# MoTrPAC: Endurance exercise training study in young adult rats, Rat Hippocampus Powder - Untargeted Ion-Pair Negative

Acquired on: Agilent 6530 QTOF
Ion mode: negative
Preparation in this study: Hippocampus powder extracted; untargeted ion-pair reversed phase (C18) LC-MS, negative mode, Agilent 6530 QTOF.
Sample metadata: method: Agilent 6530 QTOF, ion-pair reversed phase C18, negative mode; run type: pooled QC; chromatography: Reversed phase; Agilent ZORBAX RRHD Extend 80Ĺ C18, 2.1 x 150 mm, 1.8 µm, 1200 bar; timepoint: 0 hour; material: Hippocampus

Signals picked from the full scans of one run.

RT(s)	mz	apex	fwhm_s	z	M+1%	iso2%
842	991.036	8.8e2	12	-	-	-
842	778.034	8.5e2	8	-	-	-
842	1041.048	8.4e2	4	-	-	-
842	878.038	8.1e2	8	-	-	-
842	573.315	7.8e2	10	-	-	-
842	972.072	7.3e2	15	-	-	-
842	906.065	7.2e2	7	-	-	-
842	945.035	7.2e2	5	-	-	-
842	859.037	7.0e2	13	-	-	-
842	790.061	6.9e2	11	-	-	-
843	1191.068	1.2e3	8	1	87	-
843	1099.058	1.1e3	15	-	-	-
843	1055.048	1.1e3	17	-	-	-
843	1033.052	7.8e2	11	-	-	-
843	854.036	7.2e2	7	-	-	-
843	987.036	7.0e2	8	-	-	-
844	124.984	1.9e3	18	-	-	-
844	1169.063	1.7e3	9	-	-	-
844	1175.055	1.6e3	16	-	-	-
844	231.943	1.5e3	21	-	-	-
844	486.876	1.4e3	40	-	-	-
844	1123.035	1.4e3	11	-	-	-
844	1063.052	1.3e3	22	-	-	-
844	1081.037	1.2e3	20	-	-	-
844	961.045	8.9e2	9	-	-	-
845	656.831	1.8e3	42	-	-	-
845	1139.049	1.5e3	46	-	-	-
845	1155.060	1.5e3	11	-	-	-
845	1159.066	1.5e3	14	-	-	-
845	468.285	1.2e3	7	-	-	-
845	1162.063	1.1e3	11	-	-	-
845	1185.060	1.0e3	8	-	-	-
845	1091.035	1.0e3	11	-	-	-
845	975.033	7.6e2	34	-	-	-
845	890.077	6.8e2	5	-	-	-
846	1137.047	1.4e3	8	-	-	-
846	1085.053	1.3e3	12	-	-	-
846	1101.049	1.2e3	19	-	-	-
846	1057.052	1.1e3	20	-	-	-
846	1017.050	1.1e3	13	-	-	-
846	966.051	8.1e2	9	-	-	-
847	1038.025	1.8e3	46	-	-	-
847	1123.011	1.7e3	36	-	-	-
847	1191.046	1.5e3	8	-	-	-
847	1182.072	1.3e3	13	-	-	-
847	1083.040	1.3e3	27	-	-	-
847	1015.037	9.7e2	32	-	-	-
847	1031.042	8.7e2	8	-	-	-
847	1000.060	8.3e2	6	-	-	-
847	889.020	7.4e2	6	-	-	-
848	401.899	2.2e3	56	-	-	-
848	1133.050	1.5e3	24	-	-	-
848	1089.040	1.4e3	13	-	-	-
848	1151.066	1.3e3	13	-	-	-
848	1039.043	1.1e3	26	-	-	-
848	985.006	1.1e3	13	-	-	-
848	1176.084	1.0e3	11	-	-	-
848	1016.054	9.9e2	23	-	-	-
848	997.024	9.6e2	9	-	-	-
848	948.048	9.0e2	9	-	-	-
848	977.031	8.7e2	21	-	-	-
848	926.052	8.1e2	14	-	-	-
848	907.027	8.0e2	5	-	-	-
848	884.042	7.5e2	8	-	-	-
848	921.020	6.8e2	7	-	-	-
849	741.808	2.0e3	48	-	-	-
849	1155.046	1.9e3	25	1	57	81
849	1183.057	1.7e3	23	-	-	-
849	1181.053	1.6e3	32	-	-	-
849	1077.048	1.3e3	32	-	-	-
849	1052.048	1.2e3	14	-	-	-
849	1029.036	1.1e3	12	-	-	-
849	1058.053	1.1e3	26	-	-	-
849	972.050	1.0e3	15	-	-	-
849	498.294	1.0e3	8	-	-	-
849	1025.040	1.0e3	12	-	-	-
849	1082.050	9.6e2	9	-	-	-
849	1051.047	9.5e2	11	-	-	-
849	1013.038	8.8e2	8	-	-	-
849	939.029	8.0e2	20	-	-	-
849	957.012	6.9e2	6	-	-	-
850	1165.045	1.6e3	28	-	-	-
850	1040.033	1.2e3	9	-	-	-
851	365.230	2.3e3	6	-	-	-
851	1119.047	1.7e3	21	-	-	-
851	1124.059	1.6e3	22	-	-	-
851	1185.049	1.6e3	19	-	-	-
851	1149.050	1.5e3	36	-	-	-
851	1091.060	1.3e3	7	-	-	-
851	1127.046	1.3e3	41	-	-	-
851	1105.046	1.3e3	36	-	-	-
851	1115.054	1.2e3	14	-	-	-
851	1098.066	1.1e3	17	-	-	-
851	1021.036	1.1e3	31	-	-	-
851	919.022	1.0e3	11	-	-	-
851	1128.067	1.0e3	10	-	-	-
851	1047.041	1.0e3	35	-	-	-
851	954.048	9.8e2	17	-	-	-
851	1020.061	9.7e2	16	-	-	-
851	963.031	9.6e2	8	-	-	-
851	1012.055	8.9e2	8	-	-	-
851	491.324	8.6e2	12	-	-	-
852	471.263	3.1e3	28	-	-	-
852	1169.050	2.1e3	27	-	-	-
852	1153.054	1.7e3	15	-	-	-
852	1167.056	1.7e3	24	1	79	-
852	1135.054	1.7e3	21	-	-	-
852	1107.040	1.5e3	36	-	-	-
852	1145.041	1.5e3	34	-	-	-
852	1121.064	1.4e3	13	1	84	-
852	316.921	1.3e3	17	-	-	-
852	1138.065	1.3e3	19	-	-	-
852	1041.034	1.3e3	26	-	-	-
852	1110.068	1.3e3	13	-	-	-
852	1068.056	1.3e3	21	-	-	-
852	1198.074	1.2e3	10	-	-	-
852	1069.042	1.2e3	37	-	-	-
852	1022.062	1.1e3	19	-	-	-
852	554.303	8.9e2	5	-	-	-
852	942.042	8.8e2	13	-	-	-
852	911.000	8.2e2	7	-	-	-
853	1166.695	3.0e3	29	-	-	-
853	826.786	2.9e3	46	-	-	-
853	911.763	2.9e3	49	-	-	-
853	472.259	2.0e3	16	-	-	-
853	1147.057	1.7e3	29	-	-	-
853	1187.048	1.4e3	24	-	-	-
853	1125.044	1.4e3	26	-	-	-
853	1159.045	1.3e3	24	1	113	107
853	1151.044	1.3e3	27	-	-	-
853	1186.074	1.2e3	9	-	-	-
853	996.033	1.0e3	10	-	-	-
853	1004.041	1.0e3	20	-	-	-
853	1032.057	9.3e2	22	-	-	-
853	574.305	8.9e2	12	-	-	-
853	971.036	8.5e2	14	-	-	-
853	958.045	8.2e2	17	1	83	-
853	940.038	7.6e2	7	-	-	-
853	969.028	7.2e2	8	-	-	-
854	739.395	2.3e3	6	-	-	-
854	467.287	2.2e3	26	-	-	-
854	953.043	1.8e3	37	-	-	-
854	1179.054	1.6e3	31	-	-	-
854	1191.061	1.6e3	6	-	-	-
854	824.374	1.6e3	6	-	-	-
854	1117.047	1.5e3	34	-	-	-
854	1073.045	1.4e3	24	-	-	-
854	391.290	1.3e3	27	-	-	-
854	1089.025	1.3e3	13	-	-	-
854	1171.045	1.3e3	10	-	-	-
854	1194.069	1.3e3	24	-	-	-
854	1113.049	1.2e3	24	-	-	-
854	1071.040	1.1e3	13	-	-	-
854	1059.041	1.1e3	30	-	-	-
854	1034.051	9.6e2	19	-	-	-
854	1036.059	9.4e2	22	-	-	-
854	415.354	8.6e2	10	-	-	-
854	141.017	8.3e2	12	-	-	-
854	915.033	7.7e2	9	-	-	-
855	717.415	1.6e3	7	-	-	-
855	1097.041	1.3e3	30	-	-	-
855	1011.040	1.2e3	23	-	-	-
855	985.020	1.1e3	9	-	-	-
855	1065.043	1.1e3	38	-	-	-
855	1028.061	1.1e3	16	-	-	-
855	987.055	9.6e2	7	-	-	-
855	1057.042	9.5e2	16	-	-	-
855	946.041	9.5e2	11	-	-	-
855	1000.053	8.3e2	13	-	-	-
855	686.207	8.3e2	7	-	-	-
855	326.190	7.9e2	13	-	-	-
855	925.029	7.7e2	14	-	-	-
855	967.032	7.5e2	16	-	-	-
855	995.045	7.4e2	22	-	-	-
855	510.296	6.9e2	7	-	-	-
855	909.351	6.7e2	6	-	-	-
856	1174.039	1.1e3	10	-	-	-
856	1070.041	9.5e2	8	-	-	-
857	1081.718	3.0e3	31	-	-	-
857	468.284	2.0e3	32	-	-	-
857	598.346	2.0e3	5	-	-	-
857	1094.062	1.7e3	17	-	-	-
857	1152.062	1.5e3	33	-	-	-
857	1080.053	1.5e3	27	-	-	-
857	1173.055	1.5e3	41	-	-	-
857	1184.070	1.5e3	22	-	-	-
857	1106.052	1.4e3	15	-	-	-
857	1079.046	1.3e3	23	-	-	-
857	1031.030	1.2e3	11	-	-	-
857	1061.045	1.2e3	34	-	-	-
857	640.403	1.2e3	6	-	-	-
857	1037.044	1.2e3	13	-	-	-
857	1001.039	1.2e3	12	-	-	-
857	1008.049	1.2e3	20	1	100	-
857	988.058	1.1e3	14	-	-	-
857	1060.060	1.1e3	6	-	-	-
857	542.313	1.1e3	45	-	-	-
857	1014.041	1.0e3	25	-	-	-
857	603.371	9.8e2	6	-	-	-
857	1006.049	9.8e2	8	-	-	-
857	995.028	8.8e2	25	-	-	-
857	967.013	6.9e2	7	-	-	-
858	1170.066	1.7e3	24	-	-	-
858	1188.062	1.6e3	28	-	-	-
858	1131.047	1.6e3	35	-	-	-
858	1076.055	1.5e3	21	-	-	-
858	1095.044	1.5e3	27	-	-	-
858	1192.060	1.5e3	16	-	-	-
858	1136.057	1.4e3	32	-	-	-
858	1153.046	1.4e3	13	-	-	-
858	1062.048	1.4e3	21	-	-	-
858	982.036	1.4e3	29	-	-	-
858	494.286	1.3e3	11	-	-	-
858	1074.053	1.3e3	26	-	-	-
858	1119.032	1.3e3	11	-	-	-
858	1118.060	1.2e3	9	-	-	-
858	1198.059	1.2e3	12	-	-	-
858	434.285	1.1e3	10	-	-	-
858	1043.023	1.1e3	6	-	-	-
858	1055.047	1.0e3	20	-	-	-
858	986.037	9.5e2	14	-	-	-
858	1023.030	9.4e2	16	-	-	-
858	407.265	9.2e2	30	-	-	-
858	928.045	9.2e2	16	-	-	-
858	960.032	9.0e2	8	-	-	-
858	955.043	8.6e2	26	-	-	-
858	948.037	6.8e2	10	-	-	-
859	1092.033	1.6e3	23	-	-	-
859	1126.052	1.6e3	21	-	-	-
859	1066.048	1.5e3	27	-	-	-
859	1137.036	1.4e3	13	-	-	-
859	1180.047	1.4e3	10	-	-	-
859	1168.060	1.4e3	17	-	-	-
859	1141.053	1.3e3	33	1	110	107
859	998.053	1.2e3	15	-	-	-
859	1053.055	1.2e3	8	-	-	-
859	1045.033	1.1e3	20	1	100	-
859	979.033	8.9e2	20	-	-	-
859	974.029	8.8e2	24	-	-	-
859	987.012	8.7e2	5	-	-	-
860	859.992	3.6e3	8	-	-	-
860	1114.923	2.4e3	8	-	-	-
860	1029.947	2.3e3	7	-	-	-
860	1163.052	1.5e3	36	1	92	-
860	1087.045	1.4e3	34	1	94	-
860	1098.049	1.4e3	17	1	64	-
860	1177.056	1.4e3	42	1	96	-
860	1026.044	1.4e3	15	-	-	-
860	1112.072	1.4e3	13	-	-	-
860	1190.074	1.3e3	17	-	-	-
860	1191.041	1.3e3	20	-	-	-
860	1183.042	1.3e3	21	-	-	-
860	1102.057	1.3e3	24	-	-	-
860	1092.050	1.3e3	17	-	-	-
860	1053.041	1.2e3	21	-	-	-
860	1051.033	1.2e3	22	-	-	-
860	1121.045	1.2e3	20	-	-	-
860	941.031	1.2e3	17	-	-	-
860	1086.067	1.2e3	15	-	-	-
860	1025.030	1.0e3	5	-	-	-
860	997.034	1.0e3	23	-	-	-
860	1068.029	9.7e2	8	-	-	-
860	469.283	9.6e2	32	-	-	-
860	936.035	8.5e2	11	-	-	-
860	1007.028	8.2e2	27	-	-	-
861	1186.108	1.3e3	6	-	-	-
861	1113.032	1.1e3	21	-	-	-
861	1161.035	1.1e3	13	-	-	-
861	1049.026	8.9e2	12	-	-	-
861	1003.015	8.4e2	13	-	-	-
862	841.420	2.7e3	5	-	-	-
862	1140.055	1.6e3	16	-	-	-
862	130.944	1.5e3	6	-	-	-
862	1166.053	1.5e3	37	-	-	-
862	1195.056	1.4e3	29	-	-	-
862	1094.048	1.4e3	12	-	-	-
862	1110.055	1.3e3	6	-	-	-
862	1028.040	1.3e3	20	-	-	-
862	546.274	1.2e3	22	-	-	-
862	1005.036	1.1e3	16	-	-	-
862	1187.146	9.7e2	7	-	-	-
862	585.345	7.6e2	10	-	-	-
863	690.035	3.5e3	7	-	-	-
863	978.170	3.5e3	6	1	40	27
863	585.289	3.5e3	4	-	-	-
863	670.266	2.7e3	6	-	-	-
863	1063.146	2.5e3	6	-	-	-
863	328.143	2.3e3	5	-	-	-
863	1148.118	2.3e3	6	-	-	-
863	673.419	2.1e3	6	-	-	-
863	748.522	1.9e3	5	-	-	-
863	347.151	1.8e3	6	-	-	-
863	1181.330	1.8e3	5	-	-	-
863	429.153	1.8e3	6	-	-	-
863	268.148	1.7e3	5	-	-	-
863	958.402	1.6e3	5	-	-	-
863	1180.102	1.6e3	10	-	-	-
863	1172.069	1.6e3	17	-	-	-
863	96.960	1.4e3	5	-	-	-
863	1182.056	1.4e3	22	-	-	-
863	810.216	1.1e3	5	-	-	-
863	1129.054	1.1e3	8	-	-	-
863	992.042	1.1e3	22	-	-	-
863	988.037	1.0e3	12	-	-	-
863	996.049	9.5e2	21	-	-	-
863	944.044	8.7e2	24	-	-	-
864	944.973	2.5e3	7	-	-	-
864	840.223	2.2e3	6	-	-	-
864	925.199	1.7e3	4	-	-	-
864	1120.062	1.5e3	25	-	-	-
864	1190.054	1.4e3	22	-	-	-
864	1156.059	1.4e3	22	1	67	-
864	379.155	1.4e3	7	-	-	-
864	1056.041	1.3e3	25	-	-	-
864	1071.020	1.3e3	9	-	-	-
864	1184.057	1.2e3	13	-	-	-
864	1052.051	1.2e3	4	-	-	-
864	998.039	1.1e3	16	-	-	-
864	1002.024	1.0e3	8	-	-	-
864	1093.029	1.0e3	13	-	-	-
864	971.014	9.3e2	10	-	-	-
864	1070.064	9.0e2	4	-	-	-
864	946.015	8.5e2	23	-	-	-
864	860.999	8.1e2	10	-	-	-
864	1181.129	8.0e2	5	-	-	-
864	756.247	8.0e2	4	-	-	-
864	929.033	6.9e2	19	-	-	-
865	544.282	2.0e3	14	-	-	-
865	1186.052	1.7e3	21	-	-	-
865	1174.064	1.5e3	34	-	-	-
865	1144.057	1.4e3	21	-	-	-
865	1116.051	1.4e3	24	-	-	-
865	1146.058	1.4e3	17	-	-	-
865	1040.040	1.3e3	27	-	-	-
865	1089.044	1.3e3	9	1	98	-
865	1104.059	1.3e3	27	-	-	-
865	1095.148	1.3e3	8	-	-	-
865	1030.040	1.3e3	29	-	-	-
865	1096.061	1.3e3	25	-	-	-
865	1004.044	1.2e3	8	-	-	-
865	1109.029	1.2e3	23	-	-	-
865	990.039	1.2e3	16	-	-	-
865	1054.055	1.2e3	38	-	-	-
865	1014.026	1.1e3	22	-	-	-
865	1008.032	1.1e3	12	-	-	-
865	1033.022	1.0e3	22	-	-	-
865	934.038	8.0e2	6	1	83	-
865	950.041	7.8e2	21	-	-	-
865	1027.038	7.4e2	26	-	-	-
865	922.028	7.4e2	11	-	-	-
865	588.309	6.9e2	10	-	-	-
866	382.130	3.2e3	8	-	-	-
866	552.086	2.6e3	7	-	-	-
866	722.040	2.5e3	7	-	-	-
866	467.107	2.5e3	7	-	-	-
866	637.063	2.3e3	7	-	-	-
866	807.017	2.0e3	7	-	-	-
866	1078.051	1.4e3	22	-	-	-
866	1162.052	1.4e3	31	-	-	-
866	1086.050	1.4e3	15	-	-	-
866	1133.029	1.3e3	13	-	-	-
866	1185.037	1.2e3	13	-	-	-
866	1118.050	1.2e3	17	-	-	-
866	326.192	1.2e3	7	-	-	-
866	741.810	1.1e3	20	-	-	-
866	1024.051	1.1e3	26	-	-	-
866	1032.047	9.9e2	6	-	-	-
866	787.250	9.8e2	5	-	-	-
866	976.034	9.3e2	23	-	-	-
866	912.041	8.7e2	12	-	-	-
866	968.031	8.3e2	13	-	-	-
866	993.023	7.1e2	8	-	-	-
867	484.277	2.7e3	22	1	49	-
867	858.010	2.6e3	5	-	-	-
867	1062.032	1.9e3	9	-	-	-
867	892.001	1.6e3	8	-	-	-
867	1084.036	1.5e3	22	-	-	-
867	1170.049	1.4e3	22	-	-	-
867	1061.954	1.4e3	5	-	-	-
867	1130.053	1.4e3	17	-	-	-
867	1048.051	1.3e3	13	-	-	-
867	1022.041	1.3e3	36	-	-	-
867	1146.931	1.2e3	6	-	-	-
867	1135.041	1.1e3	13	-	-	-
867	1081.046	1.1e3	10	1	87	-
867	1020.041	1.1e3	26	-	-	-
867	1034.051	1.1e3	8	-	-	-
867	1000.030	1.0e3	22	1	74	-
867	595.312	8.5e2	6	-	-	-
867	972.038	7.8e2	9	-	-	-
867	926.026	7.1e2	24	-	-	-
867	1029.037	6.6e2	12	-	-	-
868	1100.040	1.3e3	19	1	75	-
868	1103.019	1.2e3	7	-	-	-
868	1098.030	1.2e3	16	-	-	-
868	1018.040	1.1e3	12	-	-	-
868	938.019	9.8e2	19	-	-	-
868	962.027	8.0e2	32	-	-	-
868	978.982	7.2e2	7	-	-	-
869	389.309	2.5e3	35	-	-	-
